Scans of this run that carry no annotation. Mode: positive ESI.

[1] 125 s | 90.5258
79.018=999
88.023=605

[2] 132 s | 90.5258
76.515=209
79.018=999
88.023=345
90.526=34

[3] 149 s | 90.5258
79.018=999
88.023=414

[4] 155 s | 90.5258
79.018=999
88.023=398

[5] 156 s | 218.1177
88.076=106
103.054=58
107.049=34
112.076=22
124.076=21
131.049=998
147.044=36
151.087=36
200.107=89
200.201=24
218.115=999

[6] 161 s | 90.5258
76.515=280
79.018=999
85.521=58
88.023=512

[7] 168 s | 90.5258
76.515=221
79.018=999
85.289=44
85.295=42
88.023=482

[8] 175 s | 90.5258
76.003=37
79.018=999
88.023=523

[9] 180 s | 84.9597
84.960=999
85.029=57
85.040=262
85.048=127
85.076=312

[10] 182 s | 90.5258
79.018=999
88.023=486

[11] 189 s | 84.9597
84.960=999
85.028=57
85.040=245
85.048=116
85.065=43
85.076=248
85.084=38

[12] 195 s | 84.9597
84.960=999
85.028=58
85.040=286
85.048=36
85.076=297
85.084=38

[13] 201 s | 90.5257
79.018=999
83.958=54
88.023=321

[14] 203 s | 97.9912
83.044=101
87.004=999

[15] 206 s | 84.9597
84.960=999
85.028=47
85.040=314
85.047=74
85.065=36
85.076=263
85.084=49

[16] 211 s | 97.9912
87.004=999

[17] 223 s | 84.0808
84.045=999
84.081=567

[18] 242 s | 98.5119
77.999=161
79.102=30
81.070=42
82.029=31
87.004=999
90.948=158
96.009=38

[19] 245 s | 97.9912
87.004=999
90.948=322

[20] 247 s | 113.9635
79.054=42
83.045=31
86.060=356
90.948=999
91.001=39
91.057=162
96.081=39
97.029=44
97.065=32
108.958=266
113.964=276

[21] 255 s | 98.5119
77.999=95
81.045=31
87.004=999
90.948=122
96.009=79

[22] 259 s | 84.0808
76.978=27
84.081=999

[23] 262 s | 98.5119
77.999=44
81.033=27
81.070=23
82.065=21
87.004=999
90.948=193
96.009=87

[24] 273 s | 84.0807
82.767=20
84.045=999
84.056=133
84.081=575

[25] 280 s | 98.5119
81.044=52
87.004=999
90.948=97
96.009=63

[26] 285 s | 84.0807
75.318=37
84.081=999

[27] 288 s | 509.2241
90.976=11
113.059=10
159.080=122
160.084=73
177.090=15
184.073=8
311.346=8
371.161=33
372.166=13
373.162=105
423.187=18
441.149=12
453.182=16
509.225=999

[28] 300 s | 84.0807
76.959=46
84.081=999

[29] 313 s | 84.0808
84.044=999
84.056=190
84.081=700
84.261=23

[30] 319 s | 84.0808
77.026=37
84.081=999

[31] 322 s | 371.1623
81.070=10
154.077=21
184.011=12
214.946=13
280.817=10
303.190=232
306.667=10
340.946=11
371.163=999

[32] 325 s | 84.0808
84.045=999
84.056=176
84.081=670

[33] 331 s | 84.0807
84.045=999
84.055=210
84.081=654

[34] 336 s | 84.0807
84.044=999
84.056=148
84.081=494

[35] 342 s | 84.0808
84.044=999
84.056=214
84.081=592

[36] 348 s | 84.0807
80.980=49
84.081=999

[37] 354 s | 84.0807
84.044=999
84.055=135
84.081=365

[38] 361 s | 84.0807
78.229=50
84.081=999

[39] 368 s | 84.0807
84.044=999
84.056=156
84.081=332

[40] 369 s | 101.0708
84.044=36
101.071=999

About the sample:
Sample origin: Homo sapiens
MS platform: Q Exactive
Clinical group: no disease reported
Material: tooth powder
Method: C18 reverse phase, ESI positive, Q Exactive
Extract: methanol-water (1:1)
Project: phase2 1000 teeth
Keywords: Teeth, Stains
